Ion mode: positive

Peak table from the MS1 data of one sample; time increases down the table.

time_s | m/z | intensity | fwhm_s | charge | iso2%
905 | 504.446 | 2.3e1 | 6 | - | -
905 | 561.514 | 2.3e1 | 6 | - | -
905 | 505.234 | 2.2e1 | 7 | - | -
905 | 634.618 | 3.8e1 | 3 | - | -
905 | 579.543 | 2.7e1 | 6 | - | -
905 | 561.501 | 2.0e1 | 5 | - | -
905 | 692.693 | 1.6e1 | 5 | - | -
906 | 622.616 | 4.2e1 | 6 | - | -
906 | 544.471 | 2.9e1 | 4 | - | -
906 | 619.593 | 2.3e1 | 5 | - | -
906 | 553.544 | 2.3e1 | 10 | - | -
906 | 510.491 | 5.9e1 | 6 | - | -
906 | 606.585 | 5.3e1 | 6 | - | -
906 | 610.613 | 3.8e1 | 10 | - | -
906 | 669.617 | 1.4e1 | 5 | - | -
907 | 507.257 | 6.4e1 | 11 | - | -
907 | 532.479 | 4.9e1 | 5 | - | -
907 | 634.625 | 4.6e1 | 7 | - | -
907 | 632.599 | 4.3e1 | 6 | - | -
907 | 523.499 | 3.8e1 | 8 | - | -
907 | 507.461 | 2.0e1 | 7 | - | -
907 | 478.433 | 1.8e1 | 5 | - | -
907 | 102.506 | 1.2e1 | 13 | - | -
907 | 727.688 | 1.1e1 | 7 | - | -
907 | 927.238 | 9.1e0 | 3 | - | -
907 | 562.530 | 6.4e1 | 5 | - | -
907 | 620.596 | 5.0e1 | 3 | - | -
907 | 497.486 | 2.1e1 | 10 | - | -
907 | 456.447 | 1.9e1 | 4 | - | -
907 | 313.905 | 1.8e1 | 3 | - | -
907 | 495.466 | 1.8e1 | 4 | - | -
908 | 540.531 | 5.1e1 | 9 | 1 | -
908 | 498.496 | 3.7e1 | 10 | - | -
908 | 284.909 | 3.1e1 | 6 | - | -
908 | 110.016 | 2.7e1 | 15 | - | -
908 | 637.632 | 2.4e1 | 5 | - | -
908 | 690.701 | 2.3e1 | 5 | - | -
908 | 555.565 | 1.4e1 | 3 | - | -
908 | 526.514 | 4.8e1 | 6 | - | -
908 | 582.581 | 4.4e1 | 7 | - | -
908 | 588.531 | 4.1e1 | 14 | - | -
908 | 101.505 | 3.6e1 | 16 | - | -
908 | 492.451 | 3.3e1 | 5 | - | -
908 | 600.535 | 3.0e1 | 10 | - | -
908 | 100.953 | 1.8e1 | 7 | - | -
908 | 702.685 | 1.7e1 | 5 | - | -
908 | 689.665 | 1.5e1 | 4 | - | -
908 | 183.954 | 1.1e1 | 6 | - | -
909 | 554.549 | 4.9e1 | 5 | - | -
909 | 593.569 | 3.0e1 | 9 | - | -
909 | 609.592 | 2.9e1 | 13 | - | -
909 | 558.489 | 2.4e1 | 4 | - | -
909 | 114.013 | 2.4e1 | 29 | - | -
909 | 500.504 | 2.2e1 | 7 | - | -
909 | 101.964 | 2.0e1 | 9 | - | -
909 | 124.962 | 1.9e1 | 8 | - | -
909 | 628.563 | 1.8e1 | 8 | - | -
909 | 584.616 | 1.3e1 | 5 | - | -
909 | 531.375 | 1.2e1 | 2 | - | -
909 | 154.968 | 1.2e1 | 6 | - | -
909 | 306.886 | 1.0e1 | 3 | - | -
909 | 115.964 | 5.3e1 | 16 | - | -
909 | 620.606 | 5.2e1 | 3 | - | -
909 | 575.526 | 3.2e1 | 4 | - | -
909 | 413.290 | 2.9e1 | 4 | - | -
909 | 523.491 | 2.6e1 | 4 | - | -
909 | 615.554 | 1.7e1 | 3 | - | -
909 | 516.459 | 1.4e1 | 4 | - | -
909 | 113.516 | 1.3e1 | 5 | - | -
910 | 544.475 | 2.8e1 | 6 | - | -
910 | 466.430 | 2.7e1 | 6 | - | -
910 | 656.610 | 2.6e1 | 8 | - | -
910 | 696.642 | 1.6e1 | 7 | - | -
910 | 703.666 | 1.5e1 | 4 | - | -
910 | 531.479 | 1.3e1 | 8 | - | -
910 | 680.620 | 1.2e1 | 5 | - | -
910 | 186.978 | 6.4e1 | 10 | - | -
910 | 482.464 | 5.4e1 | 8 | 1 | -
910 | 101.007 | 3.7e1 | 10 | - | -
910 | 652.665 | 2.5e1 | 6 | - | -
910 | 117.960 | 2.4e1 | 14 | - | -
911 | 660.623 | 3.9e1 | 4 | - | -
911 | 551.530 | 3.0e1 | 7 | - | -
911 | 512.510 | 5.3e1 | 10 | - | -
911 | 650.640 | 4.3e1 | 7 | - | -
911 | 607.587 | 3.7e1 | 3 | - | -
911 | 138.976 | 3.4e1 | 8 | - | -
911 | 631.588 | 2.1e1 | 6 | - | -
911 | 691.657 | 1.7e1 | 3 | - | -
912 | 636.623 | 4.8e1 | 4 | - | -
912 | 515.343 | 4.8e1 | 6 | - | -
912 | 644.599 | 4.0e1 | 4 | - | -
912 | 605.576 | 2.7e1 | 5 | - | -
912 | 561.500 | 2.5e1 | 4 | - | -
912 | 495.472 | 2.2e1 | 5 | - | -
912 | 528.535 | 2.2e1 | 5 | - | -
912 | 167.983 | 1.8e1 | 10 | - | -
912 | 730.702 | 1.2e1 | 4 | - | -
912 | 594.579 | 6.2e1 | 5 | - | -
912 | 496.480 | 6.2e1 | 11 | - | -
912 | 369.286 | 4.4e1 | 4 | - | -
913 | 586.522 | 3.5e1 | 3 | - | -
913 | 497.476 | 2.9e1 | 4 | - | -
913 | 508.260 | 1.9e1 | 3 | - | -
913 | 566.555 | 6.2e1 | 11 | - | -
913 | 568.575 | 4.1e1 | 6 | - | -
913 | 581.562 | 3.3e1 | 9 | - | -
914 | 243.880 | 5.8e1 | 11 | - | -
914 | 574.522 | 4.5e1 | 3 | - | -
914 | 143.067 | 3.0e1 | 11 | - | -
914 | 274.889 | 1.2e1 | 7 | - | -
914 | 693.718 | 1.0e1 | 4 | - | -
914 | 507.265 | 6.7e1 | 4 | - | -
914 | 608.597 | 6.0e1 | 11 | - | -
914 | 520.475 | 5.8e1 | 18 | - | -
914 | 532.485 | 4.1e1 | 6 | - | -
914 | 142.989 | 3.7e1 | 25 | - | -
914 | 593.577 | 2.9e1 | 6 | - | -
914 | 313.261 | 2.8e1 | 5 | - | -
914 | 686.637 | 2.7e1 | 3 | - | -
915 | 471.323 | 4.8e1 | 6 | - | -
915 | 662.643 | 4.0e1 | 4 | - | -
915 | 537.519 | 3.5e1 | 3 | - | -
915 | 663.661 | 2.7e1 | 5 | - | -
915 | 520.484 | 5.6e1 | 7 | - | -
915 | 156.990 | 1.9e1 | 12 | - | -
915 | 493.447 | 1.8e1 | 2 | - | -
915 | 519.462 | 1.7e1 | 7 | - | -
915 | 715.675 | 1.6e1 | 4 | - | -
916 | 590.556 | 5.2e1 | 10 | - | -
916 | 624.632 | 4.4e1 | 8 | - | -
916 | 165.987 | 3.5e1 | 28 | - | -
916 | 605.565 | 3.1e1 | 4 | - | -
916 | 100.959 | 2.7e1 | 8 | - | -
916 | 103.952 | 1.8e1 | 5 | - | -
916 | 540.539 | 5.8e1 | 8 | - | -
916 | 100.010 | 5.7e1 | 43 | - | -
916 | 546.500 | 5.2e1 | 9 | - | -
916 | 568.555 | 4.7e1 | 3 | - | -
916 | 549.507 | 3.7e1 | 9 | - | -
916 | 480.442 | 3.5e1 | 3 | - | -
916 | 597.602 | 2.3e1 | 10 | - | -
916 | 629.571 | 2.0e1 | 5 | - | -
917 | 648.635 | 5.1e1 | 7 | - | -
917 | 527.517 | 2.4e1 | 5 | - | -
917 | 497.485 | 2.3e1 | 6 | - | -
917 | 619.422 | 1.2e1 | 4 | - | -
917 | 111.692 | 1.1e1 | 7 | - | -
917 | 532.476 | 5.7e1 | 18 | - | -
917 | 482.459 | 4.6e1 | 18 | - | -
917 | 223.985 | 4.5e1 | 13 | - | -
917 | 101.505 | 3.3e1 | 22 | - | -
917 | 245.878 | 3.1e1 | 11 | - | -
917 | 516.447 | 2.6e1 | 5 | - | -
917 | 507.469 | 2.2e1 | 6 | - | -
917 | 643.580 | 2.2e1 | 5 | - | -
917 | 677.674 | 1.9e1 | 9 | - | -
917 | 571.574 | 1.2e1 | 6 | - | -
917 | 596.485 | 1.1e1 | 6 | - | -
918 | 580.564 | 6.8e1 | 6 | - | -
918 | 582.577 | 5.2e1 | 7 | - | -
918 | 630.589 | 4.4e1 | 13 | - | -
918 | 601.534 | 2.6e1 | 6 | - | -
918 | 483.457 | 2.4e1 | 3 | - | -
918 | 742.690 | 1.1e1 | 5 | - | -
918 | 508.480 | 6.2e1 | 5 | - | -
918 | 604.575 | 5.7e1 | 5 | - | -
918 | 660.620 | 4.3e1 | 4 | - | -
918 | 484.478 | 4.2e1 | 3 | - | -
918 | 672.637 | 3.9e1 | 12 | - | -
918 | 471.316 | 3.5e1 | 6 | - | -
918 | 553.536 | 3.3e1 | 3 | - | -
918 | 558.492 | 3.1e1 | 3 | - | -
918 | 561.510 | 2.9e1 | 11 | - | -
918 | 555.563 | 2.8e1 | 3 | - | -
919 | 606.585 | 6.0e1 | 8 | 1 | -
919 | 591.554 | 3.0e1 | 3 | - | -
919 | 146.976 | 2.9e1 | 5 | - | -
919 | 612.529 | 2.8e1 | 5 | - | -
919 | 615.546 | 1.9e1 | 5 | - | -
919 | 730.720 | 1.8e1 | 4 | - | -
919 | 691.659 | 1.7e1 | 5 | - | -
919 | 125.972 | 1.0e1 | 3 | - | -
919 | 572.507 | 3.7e1 | 9 | - | -
919 | 631.576 | 2.9e1 | 6 | - | -
920 | 664.661 | 4.3e1 | 12 | - | -
920 | 619.594 | 3.3e1 | 5 | - | -
920 | 615.563 | 2.6e1 | 8 | - | -
920 | 714.672 | 2.2e1 | 5 | - | -
920 | 102.502 | 1.1e1 | 7 | - | -
920 | 662.637 | 4.4e1 | 4 | - | -
920 | 579.556 | 3.7e1 | 3 | - | -
920 | 577.540 | 3.0e1 | 7 | - | -
920 | 514.519 | 2.3e1 | 10 | - | -
920 | 561.118 | 1.6e1 | 4 | - | -
920 | 472.468 | 1.4e1 | 5 | - | -
920 | 224.985 | 1.0e1 | 6 | - | -
921 | 540.533 | 6.4e1 | 6 | - | -
921 | 427.295 | 4.6e1 | 9 | - | -
921 | 609.585 | 3.6e1 | 7 | - | -
